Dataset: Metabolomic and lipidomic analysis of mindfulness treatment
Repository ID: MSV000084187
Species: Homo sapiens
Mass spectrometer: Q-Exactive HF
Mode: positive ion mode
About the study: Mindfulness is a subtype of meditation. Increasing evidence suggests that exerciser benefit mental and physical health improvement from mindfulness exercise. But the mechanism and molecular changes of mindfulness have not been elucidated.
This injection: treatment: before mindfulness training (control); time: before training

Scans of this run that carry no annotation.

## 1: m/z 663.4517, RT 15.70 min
Major [> 25 %] at m/z 327.0776,383.1392,439.2032,495.2654,551.3300,607.3924,663.4479.
Minor [≤ 25 %] at m/z 57.0706,213.1062,250.8125,251.0461,433.7190.

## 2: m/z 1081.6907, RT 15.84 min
Major [> 25 %] at m/z 90.9771,158.9639,226.9509.
Minor [≤ 25 %] at m/z 184.0989,227.1550,258.9247,276.9922,458.4119,877.7170.

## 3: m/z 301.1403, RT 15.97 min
Major [> 25 %] at m/z 301.1404.
Minor [≤ 25 %] at m/z 62.9825,77.9060,147.1163,164.9201,206.8078,221.9488,232.9791.

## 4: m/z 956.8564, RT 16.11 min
Major [> 25 %] at m/z 100.1123.
Minor [≤ 25 %] at m/z 74.0605,74.0970,83.0859.

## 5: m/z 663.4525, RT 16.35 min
Major [> 25 %] at m/z 206.7951,327.0774,383.1401,439.2038,495.2645,551.3250,607.3900,663.4528.
Minor [≤ 25 %] at m/z 57.0706,69.0705,161.9077,380.2823,495.1883.

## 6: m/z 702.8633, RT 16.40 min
Major [> 25 %] at m/z 90.9771,158.9638,226.9509,362.9244,430.9139.
Minor [≤ 25 %] at m/z 148.1499,165.8692,294.9388,316.1947.

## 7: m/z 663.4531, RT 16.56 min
Major [> 25 %] at m/z 327.0775,383.1398,439.2027,495.2650,551.3292,607.3901,663.4493.
Minor [≤ 25 %] at m/z 57.0706,193.2400,323.1608,400.4055.

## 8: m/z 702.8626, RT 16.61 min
Major [> 25 %] at m/z 90.9771,158.9640,226.9512,362.9250,430.9133.
Minor [≤ 25 %] at m/z 82.9145,84.8808,125.8828,157.1963,249.8542,294.9383,661.3492.

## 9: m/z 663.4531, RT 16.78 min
Major [> 25 %] at m/z 327.0773,383.1407,439.2029,495.2655,607.3892.
Minor [≤ 25 %] at m/z 57.0706,73.9110,137.9219,323.1604,482.0931,551.3273,663.4532.

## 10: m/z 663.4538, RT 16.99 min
Major [> 25 %] at m/z 327.0768,383.1409,439.2033,495.2655,607.3922,663.4561.
Minor [≤ 25 %] at m/z 57.0706,62.9429,88.9217,315.6916,323.1607,469.8402,551.3278.

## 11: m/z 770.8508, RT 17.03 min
Major [> 25 %] at m/z 90.9770,158.9640,226.9512,430.9135.
Minor [≤ 25 %] at m/z 95.9859,362.9263,498.9027.

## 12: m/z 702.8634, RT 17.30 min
Major [> 25 %] at m/z 90.9770,158.9637,226.9511,430.9144.
Minor [≤ 25 %] at m/z 171.8592,175.0953,294.9366,362.9256,605.2762,607.9559.

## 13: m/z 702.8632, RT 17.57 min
Major [> 25 %] at m/z 90.9771,158.9641,226.9511,362.9263,430.9132.
Minor [≤ 25 %] at m/z 58.0238,125.0939,260.8918,294.9383,551.4014.

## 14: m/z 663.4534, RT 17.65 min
Major [> 25 %] at m/z 327.0788,383.1407,439.2023,495.2645,607.3900,663.4503.
Minor [≤ 25 %] at m/z 57.0706,375.2986,421.9493,551.3267.

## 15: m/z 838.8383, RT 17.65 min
Major [> 25 %] at m/z 90.9769,158.9642,226.9508,430.9125.
Minor [≤ 25 %] at m/z 60.9761,95.0869,109.1009,169.9873,362.9291,537.4841,565.5150,621.3713.

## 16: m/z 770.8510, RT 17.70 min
Major [> 25 %] at m/z 90.9770,158.9641,208.8593,226.9514,362.9260,430.9132.
Minor [≤ 25 %] at m/z 384.1044,498.9007,649.5271.

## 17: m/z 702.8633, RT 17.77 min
Major [> 25 %] at m/z 90.9771,158.9639,226.9508,362.9260,430.9147.
Minor [≤ 25 %] at m/z 226.9269,294.9400,638.8522.

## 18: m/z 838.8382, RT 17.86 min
Major [> 25 %] at m/z 90.9772,158.9630,226.9514,430.9124.
Minor [≤ 25 %] at m/z 81.0703,121.9773,362.9258,498.8988,502.9922,565.5145.

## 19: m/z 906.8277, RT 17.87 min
Major [> 25 %] at m/z 90.9771,158.9641,206.9894,226.9514.
Minor [≤ 25 %] at m/z 202.7935,279.9888,329.2224,430.9146,498.8998,761.9025,803.3325.

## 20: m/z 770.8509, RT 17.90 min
Major [> 25 %] at m/z 90.9771,158.9642,226.9508,362.9254.
Minor [≤ 25 %] at m/z 57.0072,147.0045,184.0736,209.0906,430.9125,576.6534.

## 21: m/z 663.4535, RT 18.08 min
Major [> 25 %] at m/z 327.0775,383.1385,439.2031,495.2652,551.3274,607.3893,663.4537.
Minor [≤ 25 %] at m/z 57.0706,96.0569,107.9355,323.1598.

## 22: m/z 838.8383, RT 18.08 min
Major [> 25 %] at m/z 90.9772,158.9635,226.9510,430.9116.
Minor [≤ 25 %] at m/z 97.0997,149.8860,356.2868,362.9215,410.9387,473.4955,498.9005,551.5018,566.8862,647.2968.

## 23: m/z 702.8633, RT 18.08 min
Major [> 25 %] at m/z 90.9771,158.9638,226.9509,362.9262,430.9123.
Minor [≤ 25 %] at m/z 67.0876,101.1362,160.0534,294.9374,385.4146,480.0772.

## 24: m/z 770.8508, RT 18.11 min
Major [> 25 %] at m/z 90.9772,158.9639,226.9510,430.9139.
Minor [≤ 25 %] at m/z 68.8900,84.1047,362.9271,498.8963,585.0266,741.6900.

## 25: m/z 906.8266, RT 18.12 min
Major [> 25 %] at m/z 90.9771,158.9637,226.9507,430.9140.
Minor [≤ 25 %] at m/z 84.0579,291.1781,498.8991,566.8837,718.4669.

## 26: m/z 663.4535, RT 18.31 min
Major [> 25 %] at m/z 327.0778,383.1406,439.2036,495.2668,607.3916,663.4522.
Minor [≤ 25 %] at m/z 57.0707,206.7893,280.3248,287.1806,292.8660,294.1335,323.1608,551.3277.

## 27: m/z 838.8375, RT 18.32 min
Major [> 25 %] at m/z 90.9770,158.9640,226.9515.
Minor [≤ 25 %] at m/z 65.9068,81.0703,95.0857,362.9251,378.0393,430.9115,565.5151,566.8817.

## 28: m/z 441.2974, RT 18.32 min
Major [> 25 %] at m/z 206.9985,441.2962.
Minor [≤ 25 %] at m/z 103.8688,105.9124,199.9507,207.0222,333.0691,338.3247.

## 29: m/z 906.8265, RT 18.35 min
Major [> 25 %] at m/z 90.9770,158.9638,226.9505.
Minor [≤ 25 %] at m/z 71.0863,315.7612,362.9272,389.1230,430.9126,498.9005,530.7268,668.5121,710.1155,841.3588,879.1944.

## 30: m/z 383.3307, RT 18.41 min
Major [> 25 %] at m/z 383.3288.
Minor [≤ 25 %] at m/z 81.0704,95.0860,126.1197,271.1532.

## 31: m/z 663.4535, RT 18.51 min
Major [> 25 %] at m/z 327.0775,383.1396,439.2022,495.2655,551.3279,607.3906,663.4531.
Minor [≤ 25 %] at m/z 57.0704,62.0437,253.8392,301.1421,478.5405,527.0275,616.6216.

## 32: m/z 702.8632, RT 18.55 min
Major [> 25 %] at m/z 90.9770,158.9639,226.9510,362.9243,430.9134.
Minor [≤ 25 %] at m/z 60.9375,109.0306,206.8597,206.8844,294.9404,442.2052,654.7918.

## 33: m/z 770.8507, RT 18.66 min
Major [> 25 %] at m/z 90.9772,158.9643,226.9515,430.9134.
Minor [≤ 25 %] at m/z 352.2436,362.9244,425.1309,498.9041,545.6436,690.8138.

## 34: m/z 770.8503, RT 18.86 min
Major [> 25 %] at m/z 90.9771,158.9637,226.9512,430.9127.
Minor [≤ 25 %] at m/z 168.9427,362.9255,498.9013,642.0382.

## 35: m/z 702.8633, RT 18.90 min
Major [> 25 %] at m/z 90.9770,158.9640,226.9512,362.9250,430.9121.
Minor [≤ 25 %] at m/z 106.0717,237.9808,294.9390,498.8983,508.4258.

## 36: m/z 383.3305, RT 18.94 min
Major [> 25 %] at m/z 383.3293.
Minor [≤ 25 %] at m/z 56.9084,63.9072,81.0705,95.0861,121.0643,137.0755,152.0012,205.0653,271.1545,321.9774.

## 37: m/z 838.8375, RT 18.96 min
Major [> 25 %] at m/z 90.9770,158.9641,208.1287,226.9511,430.9126.
Minor [≤ 25 %] at m/z 72.0974,156.2024,217.7850,239.1900,258.8970,269.2034,362.9250,498.8985,565.5170.

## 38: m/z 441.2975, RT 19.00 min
Major [> 25 %] at m/z 441.2966.
Minor [≤ 25 %] at m/z 66.0657,207.0002,207.0242.

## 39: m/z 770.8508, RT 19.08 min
Major [> 25 %] at m/z 90.9771,158.9637,226.9512,430.9099.
Minor [≤ 25 %] at m/z 63.9050,77.0040,362.9258,498.8994.

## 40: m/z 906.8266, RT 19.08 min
Major [> 25 %] at m/z 90.9770,158.9640,226.9511,430.9115.
Minor [≤ 25 %] at m/z 81.0697,362.9249,498.9032,508.8340,522.9593,566.8899,634.8755,717.1923,795.8627.

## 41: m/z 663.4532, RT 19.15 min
Major [> 25 %] at m/z 327.0778,383.1397,439.2026,495.2651,551.3290,607.3892,663.4559.
Minor [≤ 25 %] at m/z 57.0706,127.9509,176.0802,251.0454,334.4139.

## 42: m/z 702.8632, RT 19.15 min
Major [> 25 %] at m/z 90.9770,158.9638,226.9510,362.9265,430.9128.
Minor [≤ 25 %] at m/z 131.0166,206.8249,226.9272,294.9396,412.2077,498.8983,543.4987,656.6979.

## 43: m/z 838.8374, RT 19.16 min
Major [> 25 %] at m/z 90.9771,158.9639,226.9512,430.9159.
Minor [≤ 25 %] at m/z 117.0600,362.9225,498.9014,500.9304,565.5131.

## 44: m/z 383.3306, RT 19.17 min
Major [> 25 %] at m/z 383.3294.
Minor [≤ 25 %] at m/z 81.0704,121.0648,271.1532.

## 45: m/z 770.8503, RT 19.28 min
Major [> 25 %] at m/z 90.9771,158.9639,226.9510,362.9236,430.9122.
Minor [≤ 25 %] at m/z 57.9404,59.9757,233.9191,289.3150,498.9025,749.1422.

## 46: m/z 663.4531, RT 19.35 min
Major [> 25 %] at m/z 206.8195,327.0785,383.1418,439.2019,495.2649,551.3262,607.3900,663.4545.
Minor [≤ 25 %] at m/z 57.0706,87.0735,100.0149,252.2809,323.1576.

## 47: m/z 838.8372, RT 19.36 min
Major [> 25 %] at m/z 90.9770,158.9639,226.9512,430.9133.
Minor [≤ 25 %] at m/z 149.1463,151.0358,153.1974,208.1379,362.9265,537.4841.

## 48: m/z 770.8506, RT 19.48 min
Major [> 25 %] at m/z 90.9770,158.9639,226.9512,362.9257,430.9123.
Minor [≤ 25 %] at m/z 69.0826,210.8252,221.7923,388.0754,397.8355,498.8986.

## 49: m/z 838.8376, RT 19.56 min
Major [> 25 %] at m/z 90.9770,158.9635,226.9512,430.9127.
Minor [≤ 25 %] at m/z 64.0650,95.0858,324.1339,362.9265,366.1211,430.8528,487.8958,498.9006.

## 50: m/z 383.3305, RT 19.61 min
Major [> 25 %] at m/z 383.3295.
Minor [≤ 25 %] at m/z 61.0654,81.0704,95.0858,121.0646,128.0135,154.8758,165.0927,271.1503.

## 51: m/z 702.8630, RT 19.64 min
Major [> 25 %] at m/z 90.9771,158.9639,226.9510,362.9251,430.9144.
Minor [≤ 25 %] at m/z 89.0604,109.9333,207.1568,235.2801,294.9386,498.9004,555.9694.

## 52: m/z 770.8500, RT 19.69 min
Major [> 25 %] at m/z 90.9771,158.9640,226.9513,430.9123.
Minor [≤ 25 %] at m/z 79.8724,362.9247.

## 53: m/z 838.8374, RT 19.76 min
Major [> 25 %] at m/z 90.9771,158.9637,206.8304,226.9512.
Minor [≤ 25 %] at m/z 167.1124,263.1482,277.2730,298.3732,362.9239,380.3848,430.9131,498.8995,565.5161.

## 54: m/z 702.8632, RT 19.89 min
Major [> 25 %] at m/z 90.9771,158.9638,226.9512,362.9259,430.9140.
Minor [≤ 25 %] at m/z 62.9430,121.0875,125.8559,199.9870,294.9390,350.2148,409.8919.

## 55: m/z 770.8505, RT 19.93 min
Major [> 25 %] at m/z 90.9770,158.9640,226.9512,362.9262.
Minor [≤ 25 %] at m/z 430.9135.

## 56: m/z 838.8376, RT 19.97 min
Major [> 25 %] at m/z 90.9770,158.9640,226.9511,430.9112.
Minor [≤ 25 %] at m/z 58.9940,78.9998,83.9637,85.9459,163.8417,362.9253,495.2602,498.8995,555.3932.

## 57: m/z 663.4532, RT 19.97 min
Major [> 25 %] at m/z 327.0776,383.1411,439.2014,495.2650,551.3276,607.3907,663.4498.
Minor [≤ 25 %] at m/z 57.0707,71.9532,75.9813,79.8791,106.0721,323.1593,518.5850.

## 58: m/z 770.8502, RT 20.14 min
Major [> 25 %] at m/z 90.9772,158.9637,226.9514,362.9262,430.9140.
Minor [≤ 25 %] at m/z 348.7688,498.9009.

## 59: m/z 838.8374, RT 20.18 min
Major [> 25 %] at m/z 90.9771,158.9640,226.9512,430.9145.
Minor [≤ 25 %] at m/z 206.8265,219.8168,362.9258,413.2749,566.8887,687.9125.

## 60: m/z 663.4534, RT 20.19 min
Major [> 25 %] at m/z 327.0777,383.1391,439.2033,495.2648,551.3280,607.3921,663.4532.
Minor [≤ 25 %] at m/z 57.0707,63.0049,208.1409,208.1634,209.2464,433.6833.

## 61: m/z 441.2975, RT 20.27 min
Major [> 25 %] at m/z 207.0176,441.2955.
Minor [≤ 25 %] at m/z 56.9198,124.9980,142.9455,193.1733,207.0409.

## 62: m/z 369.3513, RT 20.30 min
Major [> 25 %] at m/z 161.1323,369.3499.
Minor [≤ 25 %] at m/z 81.0704,83.0858,93.0698,95.0859,105.0699,107.0856,109.1010,121.1007,133.1006,135.1168,147.1166,149.1326.

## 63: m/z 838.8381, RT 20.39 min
Major [> 25 %] at m/z 90.9771,158.9639,226.9510,430.9105.
Minor [≤ 25 %] at m/z 87.9582,182.1324,206.8370,313.9022,362.9261,498.9012.

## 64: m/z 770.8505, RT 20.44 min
Major [> 25 %] at m/z 90.9771,158.9638,226.9512,362.9277,430.9149.
Minor [≤ 25 %] at m/z 59.0554,139.0822,226.9269,294.9378,425.4877,498.8987,678.9923.

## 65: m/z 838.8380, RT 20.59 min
Major [> 25 %] at m/z 90.9771,158.9642,226.9512.
Minor [≤ 25 %] at m/z 120.0989,249.9388,321.7289,362.9268,430.9140,498.9002,566.8929,690.7515,700.8757,725.7383,745.8667.

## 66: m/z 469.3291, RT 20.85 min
Major [> 25 %] at m/z 206.9761,469.3282.
Minor [≤ 25 %] at m/z 55.0403,89.0603,163.8978,206.9520,331.7982.
